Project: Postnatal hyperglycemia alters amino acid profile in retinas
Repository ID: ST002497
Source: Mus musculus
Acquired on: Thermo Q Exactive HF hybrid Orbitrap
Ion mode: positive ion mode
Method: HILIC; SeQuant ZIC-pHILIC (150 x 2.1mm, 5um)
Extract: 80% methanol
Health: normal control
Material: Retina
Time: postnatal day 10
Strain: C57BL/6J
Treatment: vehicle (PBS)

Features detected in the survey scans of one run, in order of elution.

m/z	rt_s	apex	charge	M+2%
137.0822	111	6.5e4	-	-
136.0870	111	4.2e4	-	-
168.0688	111	3.6e4	-	-
152.0818	111	3.3e4	-	-
151.0972	111	3.3e4	-	-
144.9275	115	8.1e4	-	-
296.0513	115	4.2e4	-	-
139.0179	118	4.4e4	-	-
212.0327	126	3.6e4	-	-
193.0947	135	1.5e5	-	-
250.0508	137	1.2e5	-	-
209.0686	137	3.6e4	-	-
213.0983	139	3.6e5	-	-
256.1653	139	5.4e4	-	-
212.0390	139	4.6e4	-	-
214.0908	141	1.8e5	1	-
909.5472	141	5.8e4	1	-
766.5596	141	5.3e4	-	-
212.0400	141	4.4e4	-	-
858.5262	141	4.2e4	1	-
383.2175	141	3.7e4	-	-
577.5192	142	4.2e4	-	-
840.5754	142	3.5e4	-	-
627.5349	143	2.8e5	1	-
812.5442	143	1.2e5	1	-
790.5595	143	8.2e4	1	-
445.9702	143	7.5e4	3	-
483.6465	143	5.8e4	3	-
884.5447	143	5.7e4	1	-
313.1755	143	4.6e4	-	-
347.2264	143	4.6e4	-	-
599.5037	143	4.4e4	-	-
434.0319	143	4.1e4	-	-
324.6206	143	3.2e4	-	-
662.5723	145	2.0e5	1	-
880.5128	145	1.8e5	1	24
363.2371	145	1.6e5	-	-
334.7293	145	1.5e5	2	-
194.0844	145	1.0e5	-	-
648.6292	145	1.0e5	1	-
612.5565	145	9.2e4	1	-
594.5821	145	8.2e4	1	-
686.5721	145	7.4e4	1	-
887.5644	145	7.4e4	-	-
634.5406	145	7.2e4	1	-
400.2442	145	7.0e4	-	-
663.4541	145	6.5e4	1	-
548.5400	145	6.5e4	-	-
908.5441	145	5.2e4	-	-
520.5090	145	5.2e4	-	-
762.5279	145	4.7e4	1	-
858.6007	145	3.6e4	-	-
586.5409	145	3.6e4	-	-
924.2701	145	3.4e4	-	-
538.5195	146	4.1e5	1	6
774.5435	146	3.3e5	1	-
776.5599	146	3.2e5	1	17
790.5383	146	2.7e5	1	-
658.5409	146	2.0e5	1	-
746.5701	146	2.0e5	1	-
724.5281	146	2.0e5	1	-
750.5448	146	1.8e5	1	-
702.2139	146	1.8e5	1	38
836.5219	146	1.4e5	1	-
752.5603	146	1.2e5	1	-
564.5352	146	1.0e5	1	-
902.5757	146	1.0e5	1	-
862.6324	146	9.3e4	-	-
838.6333	146	9.3e4	1	-
744.5543	146	9.2e4	-	-
681.4835	146	9.0e4	-	-
850.2506	146	8.1e4	1	54
796.5852	146	7.0e4	1	-
405.5240	146	6.8e4	-	-
702.5436	146	5.9e4	-	-
267.7843	146	5.5e4	-	-
638.3373	146	4.7e4	-	-
774.6007	146	4.5e4	-	-
420.3317	146	4.3e4	-	-
646.6136	146	4.2e4	-	-
257.1847	146	4.2e4	-	-
882.6005	146	3.9e4	-	-
350.2066	146	3.7e4	-	-
372.2927	146	3.7e4	-	-
772.5844	146	3.4e4	-	-
660.5571	146	3.3e4	-	-
716.5229	146	3.3e4	-	-
812.6551	146	3.0e4	-	-
554.1761	148	3.4e5	1	25
804.5538	148	3.0e5	1	-
746.6061	148	2.7e5	1	13
854.5697	148	2.3e5	1	-
628.1949	148	2.3e5	1	44
334.4784	148	1.9e5	2	-
781.5574	148	1.8e5	-	-
680.4806	148	1.3e5	-	-
740.5227	148	1.1e5	1	-
776.2325	148	1.1e5	1	42
362.9863	148	1.1e5	2	-
814.6332	148	1.0e5	1	-
445.6358	148	9.9e4	-	-
654.3322	148	8.8e4	-	-
876.5596	148	8.4e4	1	-
389.2534	148	8.2e4	3	-
405.2733	148	6.6e4	-	-
424.7502	148	6.4e4	2	-
760.9677	148	6.2e4	1	-
734.9325	148	5.9e4	1	-
860.6165	148	5.8e4	-	-
820.5854	148	5.5e4	1	-
267.9851	148	5.5e4	-	-
625.5194	148	4.8e4	-	-
385.2735	148	4.8e4	-	-
263.6839	148	4.7e4	-	-
526.3615	148	4.6e4	-	-
814.5357	148	4.2e4	-	-
165.1135	148	3.4e4	-	-
925.2702	148	3.2e4	-	-
315.3003	148	3.2e4	-	-
453.4051	148	3.1e4	-	-
290.1887	148	3.1e4	-	-
132.9648	148	3.1e4	-	-
749.5886	148	3.1e4	-	-
480.1571	150	3.2e5	1	25
754.5375	150	2.2e5	1	-
718.5387	150	2.0e5	-	-
720.5547	150	1.7e5	1	-
391.2838	150	1.6e5	1	-
718.5749	150	1.4e5	1	-
300.7002	150	1.1e5	-	-
364.3571	150	9.8e4	-	-
720.5914	150	7.0e4	-	-
760.2002	150	6.1e4	-	-
445.1199	150	5.7e4	-	-
794.6056	150	5.7e4	1	-
734.2037	150	5.1e4	-	-
416.3731	150	4.7e4	-	-
340.3483	150	3.8e4	-	-
732.1923	150	3.6e4	-	-
859.6043	150	3.4e4	-	-
732.9106	150	3.2e4	-	-
778.5383	152	2.1e5	1	-
463.1304	152	1.6e5	1	20
728.5220	152	1.4e5	1	-
419.3154	152	6.6e4	-	-
506.2539	152	6.1e4	-	-
792.5896	152	6.1e4	1	-
744.5904	152	5.8e4	1	-
81.0454	152	4.1e4	-	-
692.5589	152	3.6e4	-	-
434.7801	152	3.4e4	-	-
678.5071	153	4.1e5	1	9
756.5535	153	4.1e5	1	-
780.5542	153	3.7e5	-	-
389.1114	153	2.8e5	1	18
212.1498	153	2.8e5	-	-
366.3728	153	1.8e5	1	-
312.3257	153	1.7e5	1	-
371.1009	153	1.5e5	1	18
354.3363	153	1.5e5	1	-
212.1518	153	1.3e5	-	-
351.2429	153	9.1e4	3	-
405.2897	153	8.7e4	-	-
616.4631	153	8.6e4	-	-
830.5700	153	8.5e4	1	-
362.3413	153	8.3e4	-	-
813.6844	153	7.4e4	1	-
760.2115	153	6.7e4	-	-
190.0713	153	6.4e4	-	-
384.7718	153	5.7e4	-	-
256.8503	153	5.7e4	-	-
759.6375	153	5.6e4	-	-
734.2133	153	5.4e4	-	-
768.5890	153	5.1e4	-	-
355.0696	153	5.1e4	-	-
440.3158	153	4.5e4	-	-
863.6352	153	4.0e4	-	-
371.1845	153	4.0e4	-	-
298.0819	153	3.9e4	-	-
702.5075	153	3.4e4	-	-
729.5906	153	3.1e4	-	-
326.3050	155	2.8e5	1	-
406.1380	155	2.1e5	1	16
452.3215	155	1.8e5	1	-
297.0822	155	1.7e5	-	-
466.1754	155	1.5e5	1	-
565.3156	155	1.5e5	1	-
550.2330	155	1.4e5	-	-
347.2479	155	1.1e5	1	-
719.5422	155	8.7e4	-	-
472.1787	155	8.6e4	-	-
350.3050	155	7.8e4	-	-
828.5515	155	7.5e4	-	-
430.2432	155	7.4e4	-	-
346.2738	155	6.1e4	-	-
308.2944	155	6.1e4	-	-
468.1910	155	5.2e4	-	-
528.4109	155	5.2e4	-	-
748.5845	155	4.9e4	-	-
224.0630	155	4.3e4	-	-
